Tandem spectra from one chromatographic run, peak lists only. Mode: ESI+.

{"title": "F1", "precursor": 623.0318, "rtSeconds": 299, "m_z": [125.9527, 291.9191, 331.9404, 351.9472, 353.9412, 393.9612, 413.9673, 415.9635, 455.9788, 457.9767, 475.9864, 477.9827, 540.0035, 541.0101, 558.0145, 559.0203, 623.0334], "i": [4, 4, 6, 7, 4, 14, 10, 12, 15, 5, 17, 27, 85, 8, 30, 4, 100]}

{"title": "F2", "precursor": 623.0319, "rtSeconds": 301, "m_z": [289.9234, 291.9214, 331.9390, 351.9457, 353.9451, 393.9602, 413.9692, 415.9648, 455.9796, 457.9746, 475.9897, 477.9837, 540.0025, 541.0019, 558.0129, 623.0321], "i": [5, 4, 7, 7, 4, 10, 8, 8, 14, 6, 15, 29, 74, 8, 27, 100]}

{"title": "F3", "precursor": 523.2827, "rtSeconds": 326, "m_z": [123.0042, 123.0725, 128.9161, 139.0384, 162.0192, 176.0352, 467.2235, 520.2608, 521.2668, 523.2839], "i": [4, 5, 6, 4, 9, 5, 5, 52, 12, 100]}

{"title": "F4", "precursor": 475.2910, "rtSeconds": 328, "m_z": [104.9480, 148.9832, 162.0169, 174.9860, 228.9603, 251.0247, 252.0316, 307.0927, 308.0930, 309.0974, 337.0833, 363.1586, 364.1632, 365.1615, 419.2249, 473.3343], "i": [10, 4, 5, 4, 4, 75, 9, 100, 14, 3, 3, 73, 22, 4, 6, 16]}

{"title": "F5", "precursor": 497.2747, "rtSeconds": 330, "m_z": [104.9486, 128.9143, 186.9634, 225.0536, 309.1000, 365.1695, 367.1552, 385.1420, 441.2105, 442.2159, 495.2737, 497.2752], "i": [10, 4, 3, 3, 3, 3, 3, 5, 19, 6, 4, 100]}

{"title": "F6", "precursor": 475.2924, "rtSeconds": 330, "m_z": [135.0446, 146.9667, 147.0804, 165.0570, 174.9830, 186.9704, 228.9587, 251.0250, 252.0286, 253.0351, 262.9605, 269.0405, 307.0920, 308.0984, 309.0855, 363.1609, 364.1634, 365.1647, 419.2299, 420.2294, 472.3000, 473.3398], "i": [3, 2, 3, 2, 3, 4, 5, 100, 14, 3, 2, 3, 81, 13, 3, 73, 11, 6, 6, 3, 3, 48]}

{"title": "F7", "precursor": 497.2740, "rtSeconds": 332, "m_z": [104.9492, 176.0342, 186.9669, 385.1406, 409.1674, 421.2325, 441.2094, 442.2104, 495.2800, 497.2740], "i": [3, 2, 5, 3, 2, 2, 26, 9, 2, 100]}

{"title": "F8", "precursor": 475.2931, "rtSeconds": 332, "m_z": [128.9154, 147.0797, 162.0193, 174.9691, 175.0010, 181.0241, 181.0515, 186.9706, 228.9572, 251.0252, 252.0286, 253.0245, 269.0369, 307.0939, 308.0939, 325.1083, 363.1600, 364.1635, 365.1638, 419.2268, 420.2243, 473.3392], "i": [3, 3, 3, 2, 2, 2, 2, 2, 3, 96, 13, 2, 3, 100, 17, 1, 82, 22, 2, 13, 4, 15]}

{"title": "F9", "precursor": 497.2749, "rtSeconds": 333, "m_z": [104.9474, 250.9637, 251.0294, 268.9865, 308.0953, 309.0995, 337.1811, 365.1631, 385.1386, 441.2099, 442.2119, 443.2145, 459.2216, 497.2749], "i": [1, 1, 1, 1, 2, 1, 1, 2, 2, 20, 6, 2, 3, 100]}

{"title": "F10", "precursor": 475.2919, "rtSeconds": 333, "m_z": [147.0801, 174.9855, 251.0256, 252.0281, 253.0316, 269.0398, 270.0393, 307.0928, 308.0960, 309.0994, 325.1028, 363.1599, 364.1646, 365.1632, 419.2276, 420.2304, 473.3385, 475.2917], "i": [3, 1, 90, 12, 1, 1, 1, 100, 18, 1, 1, 91, 21, 1, 6, 3, 16, 2]}

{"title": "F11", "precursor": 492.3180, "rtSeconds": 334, "m_z": [104.9494, 147.0810, 162.0181, 176.0369, 186.9656, 251.0249, 252.0300, 269.0455, 307.0934, 308.0970, 309.1009, 363.1601, 364.1640, 365.1720, 381.1671, 419.2244, 420.2317, 441.2078, 475.2919, 476.2947, 490.8087], "i": [4, 2, 2, 2, 4, 37, 6, 2, 68, 12, 2, 100, 21, 4, 2, 18, 5, 5, 4, 3, 2]}

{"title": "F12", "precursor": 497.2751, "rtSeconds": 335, "m_z": [104.9478, 160.9868, 186.9664, 195.0711, 251.1012, 307.0936, 308.1067, 365.1619, 385.1454, 421.2418, 441.2083, 442.2104, 495.3230, 497.2745], "i": [3, 1, 2, 1, 1, 1, 2, 3, 2, 1, 34, 10, 1, 100]}

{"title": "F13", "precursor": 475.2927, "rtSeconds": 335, "m_z": [104.9496, 147.0827, 162.0186, 186.9685, 251.0248, 252.0283, 253.0246, 269.0379, 307.0933, 307.1450, 308.0972, 309.0958, 326.1064, 363.1606, 364.1643, 365.1645, 381.1734, 419.2267, 420.2396, 473.3368], "i": [3, 3, 1, 2, 86, 13, 1, 4, 100, 1, 16, 3, 1, 83, 19, 4, 1, 8, 2, 15]}

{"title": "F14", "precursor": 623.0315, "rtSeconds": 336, "m_z": [289.9244, 291.9192, 331.9362, 351.9463, 393.9602, 413.9675, 415.9629, 455.9833, 457.9772, 475.9880, 477.9812, 540.0028, 541.0077, 558.0142, 623.0323], "i": [5, 4, 9, 8, 17, 10, 11, 10, 5, 16, 30, 78, 8, 30, 100]}

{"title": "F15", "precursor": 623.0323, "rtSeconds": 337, "m_z": [228.9592, 269.9206, 289.9228, 329.9431, 331.9404, 351.9466, 353.9405, 393.9599, 413.9664, 415.9638, 455.9826, 457.9785, 475.9881, 477.9839, 478.9850, 540.0025, 541.0044, 558.0143, 623.0318], "i": [4, 4, 4, 5, 6, 6, 4, 16, 10, 11, 17, 5, 15, 29, 4, 80, 7, 31, 100]}

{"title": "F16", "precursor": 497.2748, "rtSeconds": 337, "m_z": [128.9182, 134.9665, 186.9661, 195.0746, 254.9595, 364.1646, 441.2084, 442.2111, 495.2474, 497.2753], "i": [3, 3, 5, 3, 3, 3, 26, 6, 5, 100]}

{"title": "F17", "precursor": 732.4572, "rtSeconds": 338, "m_z": [167.9471, 185.9623, 268.9799, 299.1772, 338.9424, 339.2727, 381.2892, 382.3108, 413.1945, 414.2047, 478.2288, 519.2555, 575.4906, 589.5187, 591.4450, 591.4918, 593.4571, 595.4702, 653.3484, 689.4185, 690.4228, 732.4601], "i": [3, 5, 3, 8, 3, 3, 21, 3, 7, 4, 11, 4, 7, 2, 4, 5, 8, 5, 3, 4, 3, 100]}

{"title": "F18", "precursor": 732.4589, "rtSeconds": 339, "m_z": [162.0186, 162.0466, 163.9783, 167.9483, 185.9598, 228.9582, 255.1583, 299.1772, 353.2539, 381.2903, 382.2933, 413.1995, 414.1985, 456.2350, 478.2187, 575.5011, 577.5149, 591.4886, 592.5137, 593.4589, 689.4238, 732.4579], "i": [3, 3, 3, 8, 7, 3, 3, 10, 4, 14, 4, 11, 3, 3, 6, 4, 4, 4, 3, 6, 5, 100]}

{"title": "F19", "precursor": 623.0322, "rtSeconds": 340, "m_z": [125.9518, 269.9135, 287.9293, 289.9210, 291.9245, 331.9371, 351.9465, 393.9594, 411.9675, 413.9662, 415.9638, 455.9813, 457.9783, 475.9863, 477.9828, 540.0049, 541.0056, 558.0143, 623.0336], "i": [4, 4, 4, 5, 4, 7, 8, 17, 4, 9, 10, 13, 5, 14, 21, 85, 9, 26, 100]}

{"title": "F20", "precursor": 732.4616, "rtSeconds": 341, "m_z": [163.9759, 167.9461, 185.9594, 228.9599, 265.2343, 283.1880, 299.1788, 300.1826, 339.2733, 353.2598, 381.2865, 382.2979, 413.1974, 414.1999, 478.2190, 575.5005, 591.5013, 593.4638, 595.4708, 686.4581, 689.4162, 732.4577], "i": [3, 8, 6, 3, 2, 2, 6, 3, 3, 3, 12, 5, 10, 3, 5, 3, 2, 6, 3, 2, 4, 100]}

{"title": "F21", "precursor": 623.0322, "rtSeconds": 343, "m_z": [228.9586, 289.9241, 331.9399, 333.9339, 351.9463, 393.9589, 413.9662, 415.9620, 455.9799, 475.9872, 477.9832, 478.9714, 540.0018, 541.0053, 558.0122, 623.0312], "i": [5, 4, 6, 4, 5, 13, 10, 8, 10, 17, 28, 4, 77, 9, 23, 100]}

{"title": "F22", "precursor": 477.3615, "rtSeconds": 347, "m_z": [86.0503, 104.9485, 162.0169, 176.0388, 225.0199, 228.9603, 251.0259, 252.0319, 279.1134, 299.0467, 307.0938, 308.1001, 313.1613, 363.1600, 364.1621, 375.2914, 420.2299, 475.3214, 477.3620], "i": [4, 10, 4, 10, 18, 11, 80, 5, 4, 14, 100, 16, 4, 92, 21, 7, 9, 4, 97]}

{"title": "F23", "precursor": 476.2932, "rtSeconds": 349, "m_z": [104.9494, 128.9143, 160.9872, 176.0360, 186.9709, 228.9599, 251.0257, 252.0263, 299.0482, 305.1631, 307.0945, 308.0970, 363.1599, 364.1616, 418.2084, 419.2181, 420.2211, 421.2352, 474.2783, 476.2935], "i": [3, 1, 1, 1, 2, 2, 23, 3, 2, 2, 18, 4, 23, 3, 5, 3, 6, 2, 24, 100]}

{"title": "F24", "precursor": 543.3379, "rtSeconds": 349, "m_z": [151.0385, 176.0343, 214.9437, 228.9594, 232.1066, 256.2482, 279.1348, 311.2769, 321.1655, 325.1583, 337.0933, 396.2510, 407.2320, 407.3036, 408.2341, 409.2326, 476.3001, 487.2744, 488.2760, 540.5256, 541.3289, 543.3371], "i": [5, 3, 2, 11, 4, 2, 3, 4, 3, 2, 3, 3, 100, 2, 25, 3, 4, 8, 4, 3, 4, 70]}

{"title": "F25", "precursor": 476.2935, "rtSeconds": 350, "m_z": [104.9499, 128.9130, 160.9849, 174.9840, 177.0927, 186.9643, 225.0153, 251.0252, 252.0288, 277.1231, 291.1402, 305.1598, 307.0917, 363.1620, 364.1676, 403.3253, 418.2121, 419.2220, 420.2287, 421.2350, 474.2783, 476.2927], "i": [2, 2, 1, 1, 1, 1, 1, 8, 2, 1, 1, 1, 9, 8, 2, 1, 3, 1, 3, 2, 33, 100]}

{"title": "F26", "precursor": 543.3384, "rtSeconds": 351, "m_z": [64.9239, 122.9963, 186.9656, 214.9405, 228.9608, 232.1063, 237.0840, 259.0356, 322.1675, 351.1667, 407.2303, 408.2358, 409.2412, 474.2801, 476.2964, 477.2924, 477.3635, 487.2698, 541.3266, 543.3380], "i": [2, 2, 2, 2, 8, 6, 2, 2, 4, 2, 100, 22, 3, 2, 2, 2, 4, 2, 2, 33]}

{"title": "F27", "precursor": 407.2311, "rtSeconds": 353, "m_z": [80.8991, 104.9502, 162.0152, 176.0357, 254.9603, 323.1429, 407.2323], "i": [3, 12, 8, 3, 3, 5, 100]}

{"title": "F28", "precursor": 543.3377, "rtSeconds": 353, "m_z": [104.9482, 123.0799, 128.9137, 132.9476, 176.0368, 186.9673, 228.9612, 311.2789, 407.2298, 408.2359, 409.2342, 427.2591, 543.3370], "i": [6, 6, 8, 8, 11, 5, 18, 10, 100, 35, 7, 6, 50]}

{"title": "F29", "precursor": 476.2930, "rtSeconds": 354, "m_z": [104.9486, 146.9690, 148.9828, 162.0147, 176.0355, 228.9586, 251.0250, 252.0259, 299.0483, 307.0940, 308.0920, 363.1589, 365.1745, 407.2322, 408.2334, 419.2194, 420.2248, 474.2773, 476.2933], "i": [4, 4, 3, 3, 3, 3, 25, 4, 4, 25, 5, 19, 5, 8, 2, 3, 8, 51, 100]}

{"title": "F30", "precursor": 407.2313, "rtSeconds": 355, "m_z": [104.9487, 162.0160, 165.0603, 175.0081, 186.9705, 351.1647, 407.2318], "i": [11, 5, 3, 3, 4, 3, 100]}

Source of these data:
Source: Paenibacillus peoriae
Acquired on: impact HD
Sample: medium: DSMZ medium 514; extract: methanol; setting: growth temperature 30 C; strain: DSM 8320
Dataset: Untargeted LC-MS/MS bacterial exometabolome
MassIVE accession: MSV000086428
